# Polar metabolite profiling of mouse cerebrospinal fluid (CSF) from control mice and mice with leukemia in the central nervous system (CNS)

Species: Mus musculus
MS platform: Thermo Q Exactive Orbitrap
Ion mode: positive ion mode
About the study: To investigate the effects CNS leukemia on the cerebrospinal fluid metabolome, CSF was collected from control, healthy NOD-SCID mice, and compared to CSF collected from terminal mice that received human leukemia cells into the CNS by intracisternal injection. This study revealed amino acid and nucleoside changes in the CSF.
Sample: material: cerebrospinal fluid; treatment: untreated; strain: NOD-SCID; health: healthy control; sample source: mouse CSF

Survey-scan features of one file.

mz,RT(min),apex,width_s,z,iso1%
318.098,6.40,3.6e5,19,-,-
120.030,6.40,3.2e5,33,-,-
330.146,6.40,2.8e5,10,-,-
148.087,6.40,2.5e5,76,-,-
131.081,6.43,1.8e6,56,-,-
382.133,6.43,5.4e5,30,-,-
126.074,6.43,4.6e5,48,-,-
301.119,6.43,3.3e5,16,-,-
202.095,6.43,3.1e5,38,-,-
358.196,6.43,2.9e5,30,-,-
316.222,6.43,2.8e5,11,-,-
185.101,6.43,2.4e5,10,-,-
129.066,6.45,2.2e6,17,-,-
199.063,6.45,6.4e5,14,-,-
125.023,6.45,3.1e5,27,-,-
130.061,6.45,2.5e5,14,-,-
187.079,6.45,2.4e5,49,-,-
175.079,6.45,2.3e5,33,-,-
320.114,6.45,1.9e5,17,-,-
174.112,6.45,1.9e5,33,-,-
286.139,6.48,2.6e6,6,-,-
836.913,6.48,1.3e6,36,1,48
127.086,6.48,1.1e6,6,-,-
268.128,6.48,9.8e5,6,-,-
256.129,6.48,8.7e5,6,-,-
213.123,6.48,8.5e5,10,-,-
274.139,6.48,8.2e5,17,-,-
240.078,6.48,7.9e5,6,-,-
220.129,6.48,7.3e5,17,-,-
121.076,6.48,6.7e5,106,-,-
157.097,6.48,6.6e5,8,-,-
304.149,6.48,6.4e5,17,-,-
175.107,6.48,4.4e5,35,-,-
302.134,6.48,3.9e5,51,-,-
229.118,6.48,2.7e5,21,-,-
852.885,6.48,2.4e5,30,-,-
248.093,6.48,2.0e5,13,-,-
110.060,6.48,1.6e5,27,-,-
226.118,6.51,5.4e5,44,-,-
267.154,6.51,2.1e5,10,-,-
193.118,6.53,2.4e6,17,-,-
112.050,6.53,2.1e6,17,-,-
244.092,6.53,1.7e6,17,1,16
103.052,6.53,4.9e5,38,-,-
246.163,6.53,4.9e5,25,-,-
204.134,6.53,2.9e5,19,-,-
173.044,6.53,2.8e5,33,-,-
369.149,6.53,2.0e5,10,-,-
194.102,6.56,7.1e5,40,-,-
230.102,6.56,4.8e5,33,-,-
162.112,6.56,3.1e5,44,-,-
218.084,6.56,1.9e5,16,-,-
113.023,6.59,8.1e5,27,-,-
102.059,6.59,6.0e5,25,-,-
229.154,6.59,4.5e5,38,-,-
143.034,6.59,4.1e5,40,-,-
160.073,6.59,3.8e5,16,-,-
159.083,6.59,3.4e5,10,-,-
164.082,6.59,2.9e5,27,-,-
319.065,6.59,2.1e5,17,-,-
142.063,6.59,1.9e5,14,-,-
330.081,6.59,1.8e5,14,-,-
191.074,6.59,1.7e5,16,-,-
426.101,6.59,1.7e5,14,-,-
160.060,6.61,9.4e5,38,-,-
365.127,6.61,4.7e5,22,-,-
292.119,6.61,4.3e5,14,-,-
156.029,6.61,2.6e5,40,-,-
177.066,6.61,2.3e5,13,-,-
367.142,6.64,1.9e6,22,1,20
134.081,6.64,1.7e6,25,-,-
163.071,6.64,5.4e5,19,-,-
351.139,6.64,4.6e5,25,-,-
341.155,6.64,3.0e5,21,-,-
436.144,6.64,2.6e5,10,-,-
326.070,6.64,2.5e5,16,-,-
135.055,6.64,2.4e5,68,-,-
224.112,6.67,2.5e6,24,1,9
120.102,6.67,1.1e6,14,-,-
156.085,6.67,8.7e5,162,-,-
160.108,6.67,5.7e5,16,-,-
162.095,6.67,3.9e5,52,-,-
306.108,6.67,2.8e5,22,-,-
203.112,6.67,2.5e5,13,-,-
459.974,6.67,2.1e5,25,-,-
98.096,6.67,2.0e5,30,-,-
214.082,6.67,1.8e5,11,-,-
140.034,6.67,1.8e5,10,-,-
332.144,6.67,1.7e5,16,-,-
235.081,6.67,1.5e5,14,-,-
247.128,6.69,1.3e6,21,1,14
145.049,6.69,5.9e5,17,-,-
308.133,6.69,4.6e5,45,-,-
96.044,6.69,2.2e5,37,-,-
188.128,6.69,2.1e5,16,-,-
183.149,6.69,2.1e5,33,-,-
210.196,6.69,1.7e5,8,-,-
191.164,6.69,1.7e5,22,-,-
300.107,6.72,1.6e5,14,-,-
306.137,6.72,1.6e5,24,-,-
307.121,6.75,1.1e6,16,1,20
127.039,6.75,9.9e5,22,-,-
152.057,6.75,4.5e5,16,-,-
189.123,6.75,2.9e5,24,-,-
210.097,6.75,2.7e5,40,-,-
156.149,6.75,2.3e5,51,-,-
222.088,6.75,2.2e5,27,-,-
199.180,6.75,1.6e5,35,-,-
99.055,6.75,1.5e5,17,-,-
179.081,6.77,2.0e6,33,-,-
269.113,6.77,1.1e6,29,-,-
380.090,6.77,9.9e5,37,-,-
263.123,6.77,8.8e5,54,-,-
277.139,6.77,4.8e5,22,-,-
204.142,6.77,4.7e5,27,-,-
235.128,6.77,4.3e5,35,-,-
214.118,6.77,4.2e5,52,-,-
260.123,6.77,3.8e5,35,-,-
188.103,6.77,3.4e5,33,-,-
165.102,6.77,1.9e5,10,-,-
135.091,6.77,1.7e5,8,-,-
118.122,6.77,1.7e5,14,-,-
215.139,6.77,1.4e5,10,-,-
160.097,6.80,1.4e6,24,-,-
305.133,6.80,1.1e6,51,-,-
440.942,6.80,4.8e5,35,-,-
157.133,6.80,3.3e5,60,-,-
152.107,6.80,2.9e5,10,-,-
436.341,6.80,2.7e5,25,-,-
305.097,6.80,2.4e5,56,-,-
241.118,6.80,2.1e5,14,-,-
396.091,6.80,1.8e5,16,-,-
444.031,6.80,1.7e5,13,-,-
178.050,6.80,1.5e5,19,-,-
196.097,6.80,1.4e5,8,-,-
172.108,6.83,1.5e6,30,-,-
407.184,6.83,1.4e6,18,1,21
269.124,6.83,6.7e5,25,-,-
194.117,6.83,6.5e5,54,-,-
178.134,6.83,2.7e5,16,-,-
208.060,6.83,1.8e5,11,-,-
194.084,6.85,4.2e5,59,-,-
142.134,6.85,2.9e5,48,-,-
289.054,6.85,1.8e5,13,-,-
207.076,6.85,1.5e5,14,-,-
294.117,6.88,5.7e5,30,-,-
188.055,6.88,3.6e5,19,-,-
215.074,6.88,2.3e5,32,-,-
198.123,6.90,1.6e5,22,-,-
271.139,6.93,1.1e6,19,-,-
284.196,6.93,8.8e5,37,-,-
280.149,6.93,5.9e5,16,-,-
186.123,6.93,5.5e5,56,-,-
130.086,6.96,2.4e6,21,-,-
235.092,6.96,3.6e5,30,-,-
431.383,6.96,2.8e5,45,-,-
118.050,6.96,2.8e5,68,-,-
233.065,6.96,2.2e5,16,-,-
241.100,6.96,1.8e5,13,-,-
338.144,6.96,1.8e5,10,-,-
253.118,6.98,4.8e5,18,-,-
74.098,6.98,3.7e5,10,-,-
267.154,6.98,2.2e5,21,-,-
378.138,6.98,1.7e5,11,-,-
132.102,7.01,1.5e6,19,-,-
181.028,7.01,1.2e6,33,-,-
206.077,7.01,5.8e5,32,-,-
196.108,7.01,5.2e5,33,-,-
428.275,7.01,4.2e5,35,-,-
129.102,7.01,3.5e5,27,-,-
191.066,7.01,3.4e5,16,-,-
176.128,7.01,2.4e5,16,-,-
177.066,7.01,2.3e5,21,-,-
184.080,7.01,1.8e5,6,-,-
217.191,7.01,1.4e5,18,-,-
165.051,7.04,2.6e6,40,-,-
230.113,7.04,2.2e6,18,1,11
251.102,7.04,8.2e5,24,-,-
232.129,7.04,7.8e5,14,-,-
240.109,7.04,5.1e5,21,-,-
222.055,7.04,3.2e5,25,-,-
272.160,7.04,3.2e5,11,-,-
151.079,7.04,2.1e5,14,-,-
307.149,7.04,2.0e5,14,-,-
159.113,7.04,1.8e5,16,-,-
210.087,7.04,1.7e5,21,-,-
324.128,7.04,1.5e5,19,-,-
208.092,7.06,9.1e5,16,-,-
167.048,7.06,3.7e5,32,-,-
309.137,7.06,3.3e5,11,-,-
112.087,7.06,3.1e5,54,-,-
146.165,7.06,2.8e5,21,-,-
133.069,7.06,2.8e5,25,-,-
252.134,7.06,2.7e5,24,-,-
354.149,7.06,2.6e5,13,-,-
124.024,7.06,1.8e5,13,-,-
296.123,7.06,1.7e5,14,-,-
254.113,7.09,4.6e5,48,-,-
168.076,7.09,4.3e5,11,-,-
120.061,7.09,3.3e5,11,-,-
